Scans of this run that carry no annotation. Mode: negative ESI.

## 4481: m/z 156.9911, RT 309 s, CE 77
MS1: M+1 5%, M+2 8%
**big peaks (>30%)** 59.0139
**mid-size peaks (5-30%)** 60.9502

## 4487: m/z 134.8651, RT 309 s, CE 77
**big peaks (>30%)** 134.8656
**small peaks (<5%)** 41.0110; 53.0511; 53.9522

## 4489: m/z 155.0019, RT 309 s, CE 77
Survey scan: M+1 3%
**big peaks (>30%)** 65.3280; 71.5712; 101.6671

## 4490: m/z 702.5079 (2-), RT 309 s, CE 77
**big peaks (>30%)** 255.2331; 267.2331
**mid-size peaks (5-30%)** 253.2158; 281.2497
**small peaks (<5%)** 196.0382

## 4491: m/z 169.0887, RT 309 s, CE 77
**big peaks (>30%)** 143.5421; 152.0628; 169.0884

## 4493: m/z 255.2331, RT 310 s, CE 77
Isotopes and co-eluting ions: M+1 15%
**big peaks (>30%)** 255.2331
**small peaks (<5%)** 61.9884

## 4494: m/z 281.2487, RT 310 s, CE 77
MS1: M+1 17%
**big peaks (>30%)** 281.2488
**small peaks (<5%)** 107.0820

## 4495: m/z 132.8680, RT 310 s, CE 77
**big peaks (>30%)** 132.8680
**small peaks (<5%)** 46.3725; 50.2555; 92.1687; 107.8825; 111.7000

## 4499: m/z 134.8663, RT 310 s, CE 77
**big peaks (>30%)** 134.8656
**small peaks (<5%)** 76.8096; 85.7940

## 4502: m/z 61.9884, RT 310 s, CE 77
**big peaks (>30%)** 61.9885
**mid-size peaks (5-30%)** 45.9935

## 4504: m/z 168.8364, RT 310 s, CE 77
**big peaks (>30%)** 168.8365
**mid-size peaks (5-30%)** 72.0094; 152.0627

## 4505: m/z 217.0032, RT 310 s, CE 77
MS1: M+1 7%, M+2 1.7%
**big peaks (>30%)** 59.0139
**mid-size peaks (5-30%)** 174.9929; 217.0045

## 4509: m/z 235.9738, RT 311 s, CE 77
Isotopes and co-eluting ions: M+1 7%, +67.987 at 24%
**big peaks (>30%)** 59.0139
**mid-size peaks (5-30%)** 55.3682; 156.2212; 177.0915; 192.1161

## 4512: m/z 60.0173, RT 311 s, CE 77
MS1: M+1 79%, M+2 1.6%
**big peaks (>30%)** 60.0173
**small peaks (<5%)** 59.0141

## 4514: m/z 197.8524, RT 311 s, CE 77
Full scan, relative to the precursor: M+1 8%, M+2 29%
**big peaks (>30%)** 61.9885
**small peaks (<5%)** 45.9936; 99.3433

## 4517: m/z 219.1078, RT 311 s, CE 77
**big peaks (>30%)** 137.1047
**mid-size peaks (5-30%)** 59.0142; 59.6269; 63.1452; 103.1085
**small peaks (<5%)** 94.1507

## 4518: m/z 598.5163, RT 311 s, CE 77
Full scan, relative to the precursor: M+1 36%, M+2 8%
**big peaks (>30%)** 63.9861; 65.9068; 95.0739; 127.8466; 150.1001; 165.0820; 182.8296; 257.7371; 347.1909; 356.2598; 407.9596; 422.7878; 510.1769; 548.3019

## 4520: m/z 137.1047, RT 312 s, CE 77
**big peaks (>30%)** 137.1048
**small peaks (<5%)** 90.0958

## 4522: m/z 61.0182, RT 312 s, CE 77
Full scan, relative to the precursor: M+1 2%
**big peaks (>30%)** 61.0182

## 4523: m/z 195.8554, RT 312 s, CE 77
**big peaks (>30%)** 61.9884
**small peaks (<5%)** 49.5074; 56.4300; 88.6993; 95.1905; 95.4929; 105.3396

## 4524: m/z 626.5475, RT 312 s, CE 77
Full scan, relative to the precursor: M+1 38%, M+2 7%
**big peaks (>30%)** 89.8996; 136.0556; 386.9330; 439.4529; 580.1429

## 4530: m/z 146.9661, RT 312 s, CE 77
**big peaks (>30%)** 61.9885
**small peaks (<5%)** 45.9935

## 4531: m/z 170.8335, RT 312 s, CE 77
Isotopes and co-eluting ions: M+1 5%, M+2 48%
**big peaks (>30%)** 170.8335
**mid-size peaks (5-30%)** 88.0064; 154.0693

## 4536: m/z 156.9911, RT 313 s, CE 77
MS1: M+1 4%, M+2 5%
**big peaks (>30%)** 59.0139
**mid-size peaks (5-30%)** 86.9938; 140.1688

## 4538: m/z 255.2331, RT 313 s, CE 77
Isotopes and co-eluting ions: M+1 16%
**big peaks (>30%)** 255.2332
**small peaks (<5%)** 61.9884

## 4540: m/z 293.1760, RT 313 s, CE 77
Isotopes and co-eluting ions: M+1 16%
**big peaks (>30%)** 220.1474; 221.1550; 236.1057
**mid-size peaks (5-30%)** 71.0143; 192.1160
**small peaks (<5%)** 193.1608; 293.1800

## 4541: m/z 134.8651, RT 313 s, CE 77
**big peaks (>30%)** 134.8656
**mid-size peaks (5-30%)** 134.8944

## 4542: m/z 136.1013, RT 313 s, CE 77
**big peaks (>30%)** 136.1012
**small peaks (<5%)** 55.0777; 59.0704; 132.1035

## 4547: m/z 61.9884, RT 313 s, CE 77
**big peaks (>30%)** 61.9885
**mid-size peaks (5-30%)** 45.9935

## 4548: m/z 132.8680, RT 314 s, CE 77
**big peaks (>30%)** 132.8681
**small peaks (<5%)** 78.0566; 109.3316

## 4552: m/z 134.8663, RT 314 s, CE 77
**big peaks (>30%)** 134.8656
**mid-size peaks (5-30%)** 134.8945
**small peaks (<5%)** 135.0316; 135.0982

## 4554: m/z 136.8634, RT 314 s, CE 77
**big peaks (>30%)** 90.0957; 136.8631

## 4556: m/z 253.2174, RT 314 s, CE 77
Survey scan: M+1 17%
**big peaks (>30%)** 253.2175
**small peaks (<5%)** 209.1549

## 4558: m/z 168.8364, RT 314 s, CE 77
**big peaks (>30%)** 168.8364
**mid-size peaks (5-30%)** 47.3284; 59.1168; 59.2432; 59.5485; 63.4828; 68.4142; 79.7426; 91.7225; 152.0634

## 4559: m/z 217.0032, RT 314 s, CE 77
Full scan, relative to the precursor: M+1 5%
**big peaks (>30%)** 59.0139
**mid-size peaks (5-30%)** 174.9927; 217.0029
**small peaks (<5%)** 204.8494

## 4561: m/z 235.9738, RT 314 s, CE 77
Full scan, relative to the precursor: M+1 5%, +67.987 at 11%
**big peaks (>30%)** 59.0140
**mid-size peaks (5-30%)** 154.8279; 177.0928; 192.1148

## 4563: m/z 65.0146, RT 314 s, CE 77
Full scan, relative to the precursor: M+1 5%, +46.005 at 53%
**big peaks (>30%)** 65.0147
**small peaks (<5%)** 51.5761

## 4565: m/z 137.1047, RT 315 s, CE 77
**big peaks (>30%)** 137.1048
**small peaks (<5%)** 90.0957

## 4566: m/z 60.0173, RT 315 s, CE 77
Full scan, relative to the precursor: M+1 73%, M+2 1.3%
**big peaks (>30%)** 60.0173

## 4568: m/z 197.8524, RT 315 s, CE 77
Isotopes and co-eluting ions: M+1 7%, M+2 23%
**big peaks (>30%)** 61.9885
**small peaks (<5%)** 45.9935; 87.9706; 92.0914; 92.9750; 160.0163

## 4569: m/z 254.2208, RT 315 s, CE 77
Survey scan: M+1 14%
**big peaks (>30%)** 254.2211
**mid-size peaks (5-30%)** 53.6622; 61.3969; 81.9453; 85.3993; 95.3851; 117.5879; 185.9231

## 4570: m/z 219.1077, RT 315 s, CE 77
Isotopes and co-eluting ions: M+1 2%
**big peaks (>30%)** 137.1048
**mid-size peaks (5-30%)** 59.0139
**small peaks (<5%)** 76.9598

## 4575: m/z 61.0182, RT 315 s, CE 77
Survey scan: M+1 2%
**big peaks (>30%)** 61.0182

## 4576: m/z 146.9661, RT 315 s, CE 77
**big peaks (>30%)** 61.9885
**small peaks (<5%)** 45.9936

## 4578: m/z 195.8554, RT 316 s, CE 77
**big peaks (>30%)** 61.9885
**small peaks (<5%)** 58.2855; 61.8021; 66.3374; 89.9501; 107.0583; 113.5511; 129.7823; 155.7395; 171.3001

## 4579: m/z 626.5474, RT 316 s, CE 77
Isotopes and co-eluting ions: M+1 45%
**big peaks (>30%)** 71.4998; 95.3625; 110.0418; 477.4410

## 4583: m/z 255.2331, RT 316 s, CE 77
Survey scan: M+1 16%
**big peaks (>30%)** 255.2332
**small peaks (<5%)** 61.9886

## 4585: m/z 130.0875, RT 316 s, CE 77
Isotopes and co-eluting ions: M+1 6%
**big peaks (>30%)** 130.0875
**small peaks (<5%)** 84.0820

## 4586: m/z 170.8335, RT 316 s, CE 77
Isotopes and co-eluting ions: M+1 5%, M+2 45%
**big peaks (>30%)** 170.8335
**mid-size peaks (5-30%)** 42.0351; 56.4534; 161.6016
**small peaks (<5%)** 71.1631; 82.4795; 92.9505; 100.5745

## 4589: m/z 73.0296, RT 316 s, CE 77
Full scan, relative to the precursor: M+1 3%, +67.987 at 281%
**big peaks (>30%)** 73.0296
**small peaks (<5%)** 61.6075

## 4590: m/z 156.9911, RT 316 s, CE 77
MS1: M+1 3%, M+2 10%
**big peaks (>30%)** 59.0139
**mid-size peaks (5-30%)** 112.9229

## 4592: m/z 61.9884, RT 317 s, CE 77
**big peaks (>30%)** 61.9885
**mid-size peaks (5-30%)** 45.9935

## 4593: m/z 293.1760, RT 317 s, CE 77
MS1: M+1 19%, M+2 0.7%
**big peaks (>30%)** 220.1468; 221.1549; 236.1059
**mid-size peaks (5-30%)** 192.1163
**small peaks (<5%)** 71.0140; 193.1613; 209.0231; 293.1775

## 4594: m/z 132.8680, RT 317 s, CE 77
**big peaks (>30%)** 132.8681
**small peaks (<5%)** 50.9786; 63.6806; 78.7165

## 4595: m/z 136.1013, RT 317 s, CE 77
**big peaks (>30%)** 136.1013
**small peaks (<5%)** 45.6520

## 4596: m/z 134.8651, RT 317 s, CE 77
**big peaks (>30%)** 134.8655
**small peaks (<5%)** 92.0257; 99.9257

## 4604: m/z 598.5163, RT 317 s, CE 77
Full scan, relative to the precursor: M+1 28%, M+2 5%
**big peaks (>30%)** 73.4071; 93.0223; 127.5000; 235.7767; 242.3870

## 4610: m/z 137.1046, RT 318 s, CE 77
**big peaks (>30%)** 137.1048
**small peaks (<5%)** 46.0017; 90.0958

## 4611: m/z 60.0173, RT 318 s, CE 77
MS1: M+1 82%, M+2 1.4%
**big peaks (>30%)** 60.0173

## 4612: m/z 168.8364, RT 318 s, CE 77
**big peaks (>30%)** 168.8365
**mid-size peaks (5-30%)** 112.8679; 149.8972; 152.0628

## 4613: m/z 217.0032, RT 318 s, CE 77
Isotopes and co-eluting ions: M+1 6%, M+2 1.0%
**big peaks (>30%)** 59.0139
**mid-size peaks (5-30%)** 174.9928; 217.0031

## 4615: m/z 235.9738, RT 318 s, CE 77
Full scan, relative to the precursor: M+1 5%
**big peaks (>30%)** 59.0139
**mid-size peaks (5-30%)** 65.1079; 119.4953; 174.5066; 177.0924

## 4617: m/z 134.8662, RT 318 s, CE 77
**big peaks (>30%)** 134.8656
**small peaks (<5%)** 130.9598

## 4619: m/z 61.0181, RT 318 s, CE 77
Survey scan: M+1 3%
**big peaks (>30%)** 61.0181

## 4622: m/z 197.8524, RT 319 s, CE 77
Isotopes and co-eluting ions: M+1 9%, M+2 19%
**big peaks (>30%)** 61.9884
**small peaks (<5%)** 45.9935

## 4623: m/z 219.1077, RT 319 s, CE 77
**big peaks (>30%)** 137.1049
**mid-size peaks (5-30%)** 98.3784
**small peaks (<5%)** 59.0140; 61.8923; 64.5580; 68.1884; 74.1580

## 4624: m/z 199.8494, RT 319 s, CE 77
**big peaks (>30%)** 61.9884
**small peaks (<5%)** 45.9935; 51.0381; 142.8587

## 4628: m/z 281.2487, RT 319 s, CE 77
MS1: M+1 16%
**big peaks (>30%)** 281.2488
**small peaks (<5%)** 184.8992

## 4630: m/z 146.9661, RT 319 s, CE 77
**big peaks (>30%)** 61.9885
**small peaks (<5%)** 45.9935

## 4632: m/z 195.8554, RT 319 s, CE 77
**big peaks (>30%)** 61.9884
**small peaks (<5%)** 82.3010; 86.7238; 175.5726

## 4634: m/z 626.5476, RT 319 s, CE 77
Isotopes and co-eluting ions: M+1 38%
**big peaks (>30%)** 76.3431; 104.8271; 152.8691; 288.4401; 383.1060

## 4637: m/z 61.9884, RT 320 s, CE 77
**big peaks (>30%)** 61.9885
**mid-size peaks (5-30%)** 45.9935

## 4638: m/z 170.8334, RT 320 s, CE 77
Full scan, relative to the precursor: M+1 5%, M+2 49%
**big peaks (>30%)** 170.8337
**small peaks (<5%)** 113.0751

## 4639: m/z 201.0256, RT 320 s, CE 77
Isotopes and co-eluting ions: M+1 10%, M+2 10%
**big peaks (>30%)** 59.0139
**mid-size peaks (5-30%)** 157.0363; 201.0268

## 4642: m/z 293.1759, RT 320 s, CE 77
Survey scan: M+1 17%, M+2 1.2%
**big peaks (>30%)** 220.1473; 221.1549; 236.1056
**mid-size peaks (5-30%)** 192.1158; 221.1822
**small peaks (<5%)** 71.0143; 96.9602; 193.1608

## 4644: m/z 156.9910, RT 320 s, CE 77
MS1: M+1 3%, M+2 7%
**big peaks (>30%)** 59.0140
**mid-size peaks (5-30%)** 97.0345; 112.9229

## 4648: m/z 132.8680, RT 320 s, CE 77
**big peaks (>30%)** 132.8681
**small peaks (<5%)** 41.7607; 43.0593; 55.2981; 86.7065; 122.6624

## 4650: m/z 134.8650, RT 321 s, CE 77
**big peaks (>30%)** 134.8656
**small peaks (<5%)** 96.9572

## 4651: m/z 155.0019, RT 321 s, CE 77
**big peaks (>30%)** 45.1035; 58.4772; 102.2791; 122.9435; 148.7407

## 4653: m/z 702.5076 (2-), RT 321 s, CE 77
**big peaks (>30%)** 255.2330; 267.2331
**mid-size peaks (5-30%)** 253.2187
**small peaks (<5%)** 267.1966; 281.2485; 702.5126

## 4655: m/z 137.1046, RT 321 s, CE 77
**big peaks (>30%)** 137.1047
**small peaks (<5%)** 90.0958

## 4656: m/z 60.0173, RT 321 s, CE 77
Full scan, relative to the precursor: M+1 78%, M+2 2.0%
**big peaks (>30%)** 60.0173

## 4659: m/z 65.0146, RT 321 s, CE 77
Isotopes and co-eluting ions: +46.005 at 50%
**big peaks (>30%)** 65.0146

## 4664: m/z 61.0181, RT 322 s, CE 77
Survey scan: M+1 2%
**big peaks (>30%)** 61.0182

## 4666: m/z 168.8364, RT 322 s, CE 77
**big peaks (>30%)** 168.8367
**mid-size peaks (5-30%)** 43.4989; 46.5360; 52.0621; 58.4854
**small peaks (<5%)** 43.8435; 86.2361

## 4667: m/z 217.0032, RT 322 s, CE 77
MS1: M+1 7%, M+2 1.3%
**big peaks (>30%)** 59.0139
**mid-size peaks (5-30%)** 174.9928; 217.0033
**small peaks (<5%)** 132.9820

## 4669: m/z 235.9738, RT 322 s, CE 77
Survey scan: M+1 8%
**big peaks (>30%)** 59.0139
**mid-size peaks (5-30%)** 64.9350; 79.0987; 192.1158; 226.8049

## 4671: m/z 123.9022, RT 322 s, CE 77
**big peaks (>30%)** 123.9023
**mid-size peaks (5-30%)** 41.9632; 53.3246; 63.8429; 78.7642; 92.1437; 107.0403

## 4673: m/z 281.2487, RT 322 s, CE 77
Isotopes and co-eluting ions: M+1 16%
**big peaks (>30%)** 281.2488
**small peaks (<5%)** 133.9960

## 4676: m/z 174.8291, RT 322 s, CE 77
**big peaks (>30%)** 174.8282
**mid-size peaks (5-30%)** 58.8830; 59.0143; 157.8357

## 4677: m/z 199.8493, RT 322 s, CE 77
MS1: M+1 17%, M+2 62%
**big peaks (>30%)** 61.9885

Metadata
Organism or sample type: Escherichia coli
Instrument: Thermo Orbitrap Exploris 240
Sample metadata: dose: 4x MIC; time: 2 h; strain: clinical isolate; material: bacterial cell pellet
Dataset: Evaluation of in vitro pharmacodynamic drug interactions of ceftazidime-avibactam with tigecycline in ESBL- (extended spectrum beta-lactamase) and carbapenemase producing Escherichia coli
